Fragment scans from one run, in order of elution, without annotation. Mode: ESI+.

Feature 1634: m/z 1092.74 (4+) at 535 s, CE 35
Product m/z: 1032.38 1049.23 1051.96 1053.42 1054.11 1056.22 1058.00 1060.56 1064.94 1364.94 1370.32 1375.96 1376.62 1381.56 1382.27 1413.85 1418.96 1419.69
Abund: 0.05 0.05 0.04 0.05 0.04 0.14 0.13 0.34 0.30 0.05 0.07 0.10 0.05 0.23 0.16 0.19 0.13 1.00

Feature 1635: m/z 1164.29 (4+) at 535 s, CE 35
Product m/z: 1102.98 1107.77 1126.60 1128.56 1131.21 1135.06 1135.72 1420.03 1438.25 1457.43 1470.06 1470.98 1475.52 1476.44 1507.45 1508.17 1513.12 1513.85
Abund: 0.07 0.11 0.09 0.06 0.24 0.06 0.28 0.05 0.13 0.05 0.11 0.08 0.09 1.00 0.05 0.06 0.06 0.57

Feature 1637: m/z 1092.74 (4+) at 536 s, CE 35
Product m/z: 1031.95 1036.37 1049.08 1051.47 1053.25 1055.90 1057.64 1060.28 1064.64 1347.59 1364.76 1369.65 1375.68 1381.11 1381.74 1407.52 1413.28 1419.18
Abund: 0.03 0.04 0.05 0.06 0.11 0.14 0.12 0.27 0.27 0.04 0.05 0.03 0.15 0.24 0.18 0.05 0.16 1.00

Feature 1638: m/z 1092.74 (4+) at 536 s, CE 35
Product m/z: 1032.15 1036.63 1049.27 1053.49 1056.23 1057.86 1060.47 1064.88 1364.92 1370.39 1375.57 1376.36 1381.43 1382.10 1407.67 1413.78 1418.84 1419.47
Abund: 0.04 0.04 0.04 0.08 0.13 0.09 0.29 0.28 0.05 0.04 0.07 0.07 0.22 0.15 0.04 0.19 0.06 1.00

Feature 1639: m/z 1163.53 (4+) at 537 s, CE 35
Product m/z: 1102.75 1107.33 1126.61 1128.39 1131.22 1135.53 1419.16 1419.83 1432.37 1438.14 1464.11 1470.11 1470.99 1475.36 1476.28 1507.70 1513.27 1513.97
Abund: 0.05 0.09 0.09 0.07 0.18 0.34 0.04 0.04 0.03 0.17 0.04 0.10 0.05 0.14 1.00 0.10 0.34 0.27

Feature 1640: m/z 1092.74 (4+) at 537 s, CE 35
Product m/z: 1028.88 1031.57 1051.39 1052.99 1055.52 1057.44 1059.52 1060.13 1064.21 1342.99 1369.30 1374.99 1380.84 1406.86 1412.53 1413.32 1418.58 1419.85
Abund: 0.04 0.05 0.05 0.14 0.13 0.06 0.05 0.16 0.26 0.05 0.06 0.16 0.33 0.04 0.11 0.08 1.00 0.04

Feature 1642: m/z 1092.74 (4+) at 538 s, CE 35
Product m/z: 1031.97 1048.91 1051.20 1053.16 1055.81 1057.66 1060.20 1064.51 1343.69 1363.99 1369.66 1375.09 1375.88 1381.36 1409.82 1413.18 1413.89 1419.11
Abund: 0.05 0.06 0.04 0.07 0.13 0.13 0.20 0.23 0.04 0.04 0.05 0.04 0.12 0.39 0.04 0.18 0.05 1.00

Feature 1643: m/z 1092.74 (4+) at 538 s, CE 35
Product m/z: 1028.01 1032.30 1049.34 1051.57 1053.53 1056.19 1057.91 1060.55 1064.87 1343.98 1359.24 1364.93 1375.49 1376.22 1381.71 1413.65 1418.75 1419.48
Abund: 0.05 0.06 0.04 0.05 0.08 0.17 0.14 0.35 0.32 0.04 0.04 0.04 0.04 0.10 0.36 0.24 0.08 1.00

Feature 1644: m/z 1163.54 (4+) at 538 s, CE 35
Product m/z: 1103.12 1107.52 1119.97 1126.78 1128.62 1131.22 1135.63 1419.97 1437.75 1438.52 1464.53 1470.07 1470.83 1475.43 1476.45 1508.18 1513.21 1514.05
Abund: 0.06 0.09 0.04 0.09 0.09 0.21 0.26 0.08 0.04 0.11 0.04 0.05 0.09 0.06 1.00 0.10 0.18 0.37

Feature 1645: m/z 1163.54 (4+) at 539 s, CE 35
Product m/z: 1102.68 1107.36 1123.75 1126.43 1128.27 1130.91 1135.19 1419.31 1432.30 1437.86 1463.82 1469.92 1470.70 1475.72 1476.33 1507.33 1513.23 1514.03
Abund: 0.08 0.12 0.13 0.11 0.09 0.33 0.58 0.18 0.07 0.22 0.09 0.19 0.10 1.00 0.59 0.14 0.90 0.13

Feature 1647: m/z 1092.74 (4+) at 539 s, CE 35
Product m/z: 1031.99 1036.21 1051.65 1053.29 1055.89 1057.52 1060.18 1064.65 1364.10 1364.92 1370.36 1375.64 1381.35 1407.51 1409.87 1413.35 1418.60 1419.21
Abund: 0.05 0.07 0.05 0.08 0.16 0.12 0.30 0.26 0.05 0.05 0.04 0.16 0.41 0.06 0.04 0.22 0.20 1.00

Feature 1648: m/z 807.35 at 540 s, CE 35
Product m/z: 613.24 634.35 636.38 645.18 652.26 654.32 666.23 684.24 695.43 721.34 731.40 739.31 753.28 757.28 771.25 775.17 789.19
Abund: 0.16 0.02 0.01 0.29 0.04 0.01 0.04 0.08 0.02 0.04 0.03 0.04 0.01 0.41 0.03 1.00 0.43

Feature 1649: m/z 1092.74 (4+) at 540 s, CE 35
Product m/z: 1027.98 1032.11 1049.12 1053.69 1056.11 1057.73 1060.45 1064.90 1370.43 1375.37 1376.23 1381.07 1381.78 1408.03 1413.49 1414.28 1418.83 1419.50
Abund: 0.04 0.04 0.04 0.11 0.14 0.11 0.33 0.27 0.03 0.04 0.08 0.04 0.33 0.03 0.15 0.06 0.07 1.00

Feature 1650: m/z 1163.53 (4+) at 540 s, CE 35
Product m/z: 1102.83 1107.62 1124.26 1126.75 1128.63 1131.15 1135.28 1135.90 1419.99 1437.72 1438.45 1464.56 1470.28 1470.92 1475.69 1476.58 1507.86 1513.82
Abund: 0.06 0.07 0.05 0.10 0.07 0.25 0.20 0.22 0.08 0.08 0.13 0.06 0.09 0.12 0.31 1.00 0.13 0.73

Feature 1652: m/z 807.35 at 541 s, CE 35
Product m/z: 613.27 634.29 636.25 645.23 652.37 654.29 666.23 684.24 695.30 721.36 731.19 739.19 753.25 757.24 761.25 771.12 775.24 789.23
Abund: 0.18 0.03 0.02 0.34 0.06 0.01 0.04 0.09 0.03 0.03 0.05 0.07 0.02 0.48 0.01 0.04 1.00 0.53

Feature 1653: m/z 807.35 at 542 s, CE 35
Product m/z: 613.28 614.22 645.16 646.16 653.31 667.33 684.24 685.31 732.27 740.24 754.32 757.42 758.26 772.25 775.23 776.27 789.19 790.26
Abund: 0.07 0.12 0.13 0.31 0.03 0.03 0.04 0.09 0.04 0.06 0.03 0.23 0.34 0.04 0.40 1.00 0.19 0.57

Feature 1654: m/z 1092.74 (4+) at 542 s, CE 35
Product m/z: 1027.66 1049.05 1053.42 1056.00 1057.63 1060.19 1064.61 1358.97 1364.73 1369.92 1375.67 1380.80 1381.46 1407.59 1413.07 1413.80 1418.61 1419.21
Abund: 0.05 0.05 0.09 0.11 0.11 0.34 0.32 0.05 0.07 0.05 0.19 0.06 0.36 0.05 0.11 0.14 0.21 1.00

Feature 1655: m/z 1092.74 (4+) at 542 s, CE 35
Product m/z: 1036.53 1051.96 1053.56 1055.74 1056.41 1057.87 1060.50 1064.90 1370.00 1375.55 1376.34 1381.25 1381.89 1407.84 1413.06 1413.82 1418.80 1419.53
Abund: 0.05 0.06 0.10 0.04 0.12 0.17 0.31 0.30 0.04 0.07 0.07 0.17 0.22 0.06 0.04 0.18 0.12 1.00

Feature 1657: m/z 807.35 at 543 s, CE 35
Product m/z: 613.19 634.25 645.22 652.22 654.22 666.16 684.30 695.43 721.19 731.37 739.24 753.25 757.27 761.18 771.11 775.24 788.63 789.24
Abund: 0.14 0.03 0.33 0.06 0.01 0.03 0.09 0.02 0.03 0.05 0.05 0.03 0.45 0.02 0.04 1.00 0.03 0.48

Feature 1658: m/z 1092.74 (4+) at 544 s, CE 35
Product m/z: 1027.45 1031.74 1049.08 1053.22 1055.87 1057.51 1060.27 1064.56 1343.57 1364.33 1369.41 1370.30 1375.50 1376.21 1381.39 1407.48 1413.38 1419.13
Abund: 0.04 0.03 0.04 0.12 0.13 0.10 0.26 0.24 0.03 0.04 0.03 0.03 0.11 0.05 0.33 0.05 0.21 1.00

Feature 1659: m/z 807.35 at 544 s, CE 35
Product m/z: 609.42 613.20 614.36 645.47 646.26 653.11 666.17 685.24 722.21 732.25 740.15 748.51 754.28 758.22 762.24 772.30 776.20 790.25
Abund: 0.02 0.03 0.12 0.10 0.27 0.05 0.02 0.07 0.04 0.04 0.04 0.02 0.03 0.50 0.02 0.06 1.00 0.67

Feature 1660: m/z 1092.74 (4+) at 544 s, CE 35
Product m/z: 1028.12 1032.21 1049.10 1051.73 1053.38 1056.24 1057.85 1060.58 1064.95 1343.69 1369.86 1370.66 1375.81 1376.62 1381.75 1413.73 1418.65 1419.45
Abund: 0.03 0.05 0.04 0.07 0.06 0.13 0.12 0.25 0.23 0.03 0.03 0.03 0.11 0.04 0.34 0.16 0.03 1.00

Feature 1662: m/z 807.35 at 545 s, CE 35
Product m/z: 613.23 634.34 645.22 652.16 666.38 684.17 685.25 695.25 713.29 721.23 731.28 739.19 753.16 757.35 761.23 771.08 775.24 789.27
Abund: 0.14 0.02 0.30 0.04 0.04 0.08 0.01 0.02 0.02 0.02 0.02 0.07 0.03 0.46 0.02 0.06 1.00 0.67

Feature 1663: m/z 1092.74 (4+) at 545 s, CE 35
Product m/z: 1027.63 1031.88 1049.00 1051.64 1053.30 1055.95 1057.59 1059.71 1060.31 1064.59 1347.67 1364.67 1369.68 1375.74 1381.43 1400.76 1413.24 1419.12
Abund: 0.04 0.06 0.04 0.03 0.10 0.14 0.12 0.03 0.27 0.30 0.03 0.05 0.05 0.16 0.33 0.03 0.16 1.00

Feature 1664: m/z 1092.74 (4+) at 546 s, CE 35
Product m/z: 1036.58 1049.14 1053.60 1056.09 1057.38 1058.01 1060.45 1064.84 1359.07 1365.05 1370.15 1375.73 1376.52 1381.27 1382.01 1413.57 1418.74 1419.46
Abund: 0.05 0.04 0.10 0.15 0.05 0.05 0.30 0.29 0.05 0.04 0.05 0.10 0.04 0.19 0.20 0.16 0.06 1.00

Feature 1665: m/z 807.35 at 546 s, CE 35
Product m/z: 577.36 614.30 645.44 646.25 653.55 685.42 722.51 732.29 740.19 754.25 758.38 762.30 772.29 775.35 776.29 786.26 789.65 790.31
Abund: 0.04 0.11 0.08 0.25 0.03 0.06 0.04 0.04 0.08 0.07 0.43 0.04 0.11 0.13 1.00 0.03 0.14 0.85

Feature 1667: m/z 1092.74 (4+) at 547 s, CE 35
Product m/z: 1032.53 1049.29 1053.44 1055.58 1056.31 1057.71 1060.41 1064.74 1365.03 1369.76 1375.80 1381.01 1381.69 1407.51 1412.92 1413.64 1418.63 1419.38
Abund: 0.04 0.04 0.11 0.06 0.09 0.11 0.23 0.23 0.04 0.03 0.14 0.06 0.34 0.04 0.04 0.16 0.07 1.00

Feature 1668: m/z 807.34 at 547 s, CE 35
Product m/z: 608.33 613.20 634.37 636.10 645.16 652.17 666.36 684.18 713.29 721.29 739.31 743.50 753.30 757.27 760.96 771.20 775.31 789.16
Abund: 0.02 0.18 0.03 0.02 0.27 0.11 0.03 0.07 0.02 0.04 0.05 0.02 0.04 0.31 0.02 0.13 1.00 0.82

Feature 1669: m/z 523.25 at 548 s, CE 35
Product m/z: 173.04 201.11 203.11 215.24 218.98 231.01 239.13 257.21 275.19 343.29 441.35 442.64 443.27 461.16 479.20 487.31 504.61 505.24
Abund: 0.04 0.05 0.02 0.04 0.02 0.02 0.05 0.13 1.00 0.02 0.03 0.02 0.03 0.06 0.05 0.07 0.04 0.18

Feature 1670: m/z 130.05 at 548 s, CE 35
Product m/z: 83.95 86.01 102.02 112.02
Abund: 1.00 0.03 0.03 0.01
